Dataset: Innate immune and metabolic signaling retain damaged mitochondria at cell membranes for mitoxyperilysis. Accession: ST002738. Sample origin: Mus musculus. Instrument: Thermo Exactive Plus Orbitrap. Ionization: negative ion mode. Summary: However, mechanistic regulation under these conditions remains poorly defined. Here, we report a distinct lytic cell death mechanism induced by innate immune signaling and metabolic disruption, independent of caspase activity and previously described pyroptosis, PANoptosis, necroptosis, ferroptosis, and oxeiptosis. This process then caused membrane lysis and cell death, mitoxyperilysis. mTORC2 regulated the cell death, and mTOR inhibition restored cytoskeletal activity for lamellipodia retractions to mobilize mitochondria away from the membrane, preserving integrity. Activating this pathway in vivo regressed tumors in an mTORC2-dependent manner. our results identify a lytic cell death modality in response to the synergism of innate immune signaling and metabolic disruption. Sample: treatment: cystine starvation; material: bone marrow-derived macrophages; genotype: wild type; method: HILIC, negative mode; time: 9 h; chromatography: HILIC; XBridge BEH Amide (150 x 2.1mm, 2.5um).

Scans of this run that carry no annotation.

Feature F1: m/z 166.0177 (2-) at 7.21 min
msms <- data.frame(MZ = c(61.988, 79.957, 80.917, 80.965, 87.760, 100.352, 102.056, 102.114, 104.063, 106.981, 108.879, 123.825, 124.007, 124.472, 124.848, 134.054, 162.190, 166.018),
  relInt = c(425, 112, 999, 16, 11, 13, 19, 12, 12, 83, 10, 10, 30, 11, 11, 12, 11, 954))

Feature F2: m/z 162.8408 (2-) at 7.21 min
msms <- data.frame(MZ = c(53.182, 65.778, 66.626, 70.551, 80.917, 87.847, 91.633, 96.056, 96.535, 116.921, 120.067, 123.946, 133.130, 161.092, 162.841, 172.932, 174.012, 182.447, 183.972),
  relInt = c(11, 10, 10, 11, 999, 10, 21, 12, 12, 21, 10, 11, 13, 12, 279, 12, 11, 12, 11))

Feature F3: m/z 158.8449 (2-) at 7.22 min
msms <- data.frame(MZ = c(71.050, 78.919, 99.926, 114.949, 115.040, 115.076, 116.929, 118.959, 143.890, 158.845, 160.645),
  relInt = c(14, 999, 76, 256, 91, 41, 619, 10, 16, 262, 10))

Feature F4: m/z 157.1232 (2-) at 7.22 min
msms <- data.frame(MZ = c(52.851, 58.805, 67.020, 69.681, 91.633, 109.500, 114.934, 117.197, 119.927, 122.267, 136.220, 137.822, 154.242, 157.124, 169.048),
  relInt = c(36, 30, 33, 37, 77, 37, 62, 38, 38, 39, 38, 35, 40, 999, 40))

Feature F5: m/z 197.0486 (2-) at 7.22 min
msms <- data.frame(MZ = c(52.275, 53.346, 54.255, 61.622, 64.144, 65.615, 66.576, 78.918, 79.957, 86.529, 94.981, 115.163, 197.049),
  relInt = c(13, 13, 14, 16, 18, 15, 14, 101, 22, 17, 140, 15, 999))

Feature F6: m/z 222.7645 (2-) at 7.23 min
msms <- data.frame(MZ = c(50.354, 55.888, 60.585, 64.485, 78.919, 80.917, 107.813, 203.289, 212.096, 222.765),
  relInt = c(9, 9, 9, 10, 19, 16, 11, 11, 15, 999))

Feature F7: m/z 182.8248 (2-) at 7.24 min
msms <- data.frame(MZ = c(78.919, 80.917, 94.981, 182.825),
  relInt = c(419, 416, 5, 999))

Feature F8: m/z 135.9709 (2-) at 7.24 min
msms <- data.frame(MZ = c(63.086, 64.175, 75.017, 79.957, 80.965, 82.918, 90.704, 102.318, 105.653, 105.960, 109.942, 135.971),
  relInt = c(5, 5, 6, 7, 59, 5, 5, 5, 5, 26, 101, 999))

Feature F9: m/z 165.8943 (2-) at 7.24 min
msms <- data.frame(MZ = c(61.988, 63.001, 64.876, 66.788, 70.690, 78.918, 79.957, 80.917, 80.965, 82.583, 93.347, 104.566, 106.981, 121.796, 124.007, 125.002, 127.155, 131.884, 138.020, 165.895, 172.104),
  relInt = c(440, 13, 12, 13, 13, 13, 136, 999, 35, 14, 15, 12, 84, 13, 27, 13, 16, 14, 32, 214, 14))

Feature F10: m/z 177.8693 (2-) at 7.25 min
msms <- data.frame(MZ = c(50.994, 53.169, 53.413, 56.925, 57.798, 63.823, 66.962, 68.217, 78.919, 79.190, 80.917, 85.029, 91.633, 97.161, 98.477, 132.638, 135.416, 136.288, 144.614, 160.843, 167.113, 167.790, 185.579, 196.973),
  relInt = c(52, 49, 53, 52, 74, 57, 56, 56, 816, 59, 999, 58, 61, 64, 57, 59, 57, 64, 56, 121, 61, 70, 63, 72))

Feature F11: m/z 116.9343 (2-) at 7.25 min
msms <- data.frame(MZ = c(99.926, 116.934),
  relInt = c(598, 999))

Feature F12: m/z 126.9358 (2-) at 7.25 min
msms <- data.frame(MZ = c(51.956, 52.923, 54.633, 54.852, 55.003, 58.192, 61.308, 61.499, 64.238, 67.695, 69.623, 76.735, 77.182, 79.521, 79.871, 82.946, 108.987, 130.071, 136.655),
  relInt = c(23, 24, 21, 28, 25, 25, 24, 24, 24, 22, 25, 30, 27, 26, 25, 999, 29, 31, 34))

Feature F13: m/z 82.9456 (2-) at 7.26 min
msms <- data.frame(MZ = c(55.194, 55.365, 61.103, 66.959, 72.386, 80.807, 82.946, 96.988),
  relInt = c(106, 91, 103, 131, 100, 98, 999, 99))

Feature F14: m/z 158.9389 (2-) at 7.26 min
msms <- data.frame(MZ = c(78.919, 99.926, 114.949, 115.040, 115.077, 116.929, 143.890, 158.939),
  relInt = c(999, 54, 148, 79, 27, 371, 12, 106))

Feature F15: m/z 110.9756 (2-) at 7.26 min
msms <- data.frame(MZ = c(53.067, 53.709, 54.109, 57.431, 59.850, 67.101, 68.254, 79.957, 81.866, 82.306, 88.310, 94.253, 95.952, 110.976, 118.525, 119.072, 129.163),
  relInt = c(7, 6, 7, 7, 7, 9, 7, 75, 8, 6, 8, 7, 37, 999, 9, 8, 8))

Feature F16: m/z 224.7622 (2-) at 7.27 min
msms <- data.frame(MZ = c(56.238, 60.412, 60.717, 60.829, 61.677, 65.025, 70.065, 74.457, 80.916, 81.279, 81.441, 82.141, 102.468, 108.060, 110.013, 112.514, 122.528, 122.976, 138.176, 154.523, 183.311, 219.938, 224.763, 228.476),
  relInt = c(11, 13, 10, 10, 11, 12, 11, 12, 28, 12, 11, 12, 13, 12, 12, 12, 13, 100, 12, 12, 16, 14, 999, 17))

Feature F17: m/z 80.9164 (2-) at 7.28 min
msms <- data.frame(MZ = c(80.917),
  relInt = c(999))

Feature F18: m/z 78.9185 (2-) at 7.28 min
msms <- data.frame(MZ = c(78.919),
  relInt = c(999))

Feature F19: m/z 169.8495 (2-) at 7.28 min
msms <- data.frame(MZ = c(78.919, 80.917, 169.850),
  relInt = c(60, 121, 999))

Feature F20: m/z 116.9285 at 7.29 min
msms <- data.frame(MZ = c(99.926, 116.929),
  relInt = c(111, 999))

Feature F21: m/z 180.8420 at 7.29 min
msms <- data.frame(MZ = c(78.919, 80.917, 99.926, 180.842),
  relInt = c(475, 21, 71, 999))

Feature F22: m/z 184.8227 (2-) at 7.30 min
msms <- data.frame(MZ = c(80.917, 91.633, 96.960, 122.976, 184.823),
  relInt = c(786, 9, 71, 8, 999))

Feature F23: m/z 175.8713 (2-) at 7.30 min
msms <- data.frame(MZ = c(52.448, 52.471, 53.150, 59.391, 60.568, 67.097, 74.471, 78.919, 105.698, 107.818, 112.117, 120.102, 125.147, 136.915, 158.845, 168.998, 180.608, 188.578),
  relInt = c(33, 26, 31, 30, 28, 29, 33, 999, 36, 32, 30, 31, 32, 35, 68, 35, 40, 33))

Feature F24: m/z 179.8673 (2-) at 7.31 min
msms <- data.frame(MZ = c(55.132, 62.097, 71.497, 74.918, 76.046, 78.485, 78.919, 80.917, 88.867, 98.944, 100.926, 101.508, 104.025, 113.068, 116.072, 136.412, 149.317, 157.206, 160.899, 162.841, 173.732, 173.968),
  relInt = c(35, 38, 39, 38, 44, 46, 181, 999, 45, 36, 83, 48, 46, 38, 57, 45, 49, 49, 48, 59, 44, 41))

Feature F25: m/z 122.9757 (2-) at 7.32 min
msms <- data.frame(MZ = c(59.013, 64.970, 79.957, 94.981, 122.976),
  relInt = c(12, 24, 564, 520, 999))

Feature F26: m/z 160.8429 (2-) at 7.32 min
msms <- data.frame(MZ = c(78.919, 80.917, 160.843),
  relInt = c(998, 999, 484))

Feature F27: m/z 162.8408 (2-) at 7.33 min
msms <- data.frame(MZ = c(80.917, 162.841),
  relInt = c(999, 253))

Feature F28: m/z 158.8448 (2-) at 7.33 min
msms <- data.frame(MZ = c(71.050, 78.919, 99.926, 114.949, 115.040, 116.929, 158.845),
  relInt = c(25, 999, 28, 75, 73, 207, 248))

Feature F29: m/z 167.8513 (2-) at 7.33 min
msms <- data.frame(MZ = c(78.919, 80.917, 80.965, 167.852),
  relInt = c(167, 6, 5, 999))

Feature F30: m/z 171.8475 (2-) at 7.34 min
msms <- data.frame(MZ = c(51.872, 53.890, 60.772, 63.316, 67.965, 69.635, 73.303, 73.354, 74.393, 78.973, 80.917, 84.433, 85.380, 95.793, 108.990, 135.815, 148.800, 171.848, 174.658),
  relInt = c(6, 5, 5, 7, 8, 6, 6, 6, 7, 7, 208, 7, 6, 7, 7, 7, 7, 999, 9))

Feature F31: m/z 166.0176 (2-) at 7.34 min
msms <- data.frame(MZ = c(50.283, 61.492, 61.988, 71.723, 76.633, 78.155, 79.957, 80.917, 80.965, 82.430, 91.217, 101.411, 102.056, 106.981, 124.007, 129.469, 151.373, 151.734, 158.851, 159.984, 166.018, 181.410),
  relInt = c(6, 7, 211, 6, 6, 7, 119, 526, 38, 7, 8, 8, 11, 96, 28, 7, 8, 7, 7, 7, 999, 8))

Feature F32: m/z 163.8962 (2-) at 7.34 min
msms <- data.frame(MZ = c(61.988, 70.782, 72.890, 77.086, 78.919, 87.699, 88.405, 93.354, 104.171, 109.629, 111.609, 140.967, 151.522, 153.125, 163.897),
  relInt = c(458, 12, 12, 12, 999, 12, 14, 15, 14, 13, 15, 16, 15, 17, 223))

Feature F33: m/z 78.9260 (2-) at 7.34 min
msms <- data.frame(MZ = c(78.919),
  relInt = c(999))

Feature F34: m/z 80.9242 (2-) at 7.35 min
msms <- data.frame(MZ = c(80.917),
  relInt = c(999))

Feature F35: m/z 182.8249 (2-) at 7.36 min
msms <- data.frame(MZ = c(78.919, 80.917, 80.965, 94.981, 182.825),
  relInt = c(443, 420, 5, 7, 999))

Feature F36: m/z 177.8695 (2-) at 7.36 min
msms <- data.frame(MZ = c(55.433, 63.786, 74.993, 78.919, 80.917, 87.928, 92.980, 101.681, 125.958, 136.717, 146.186, 154.246, 157.015, 159.947, 160.843, 175.565, 196.974),
  relInt = c(56, 74, 86, 816, 999, 72, 69, 88, 79, 81, 80, 80, 86, 99, 140, 94, 87))

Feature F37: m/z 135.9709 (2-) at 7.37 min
msms <- data.frame(MZ = c(80.965, 105.960, 109.942, 135.971),
  relInt = c(69, 21, 96, 999))

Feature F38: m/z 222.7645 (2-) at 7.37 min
msms <- data.frame(MZ = c(50.647, 53.489, 64.217, 78.919, 80.917, 91.633, 109.678, 131.597, 137.019, 144.385, 184.137, 203.269, 203.908, 222.765),
  relInt = c(9, 8, 9, 19, 21, 19, 13, 13, 11, 11, 15, 11, 12, 999))

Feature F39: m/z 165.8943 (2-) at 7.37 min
msms <- data.frame(MZ = c(61.988, 78.919, 79.957, 80.917, 80.965, 102.056, 106.981, 124.007, 165.894),
  relInt = c(377, 22, 261, 999, 58, 68, 175, 76, 170))

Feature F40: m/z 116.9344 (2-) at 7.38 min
msms <- data.frame(MZ = c(99.926, 116.934),
  relInt = c(809, 999))
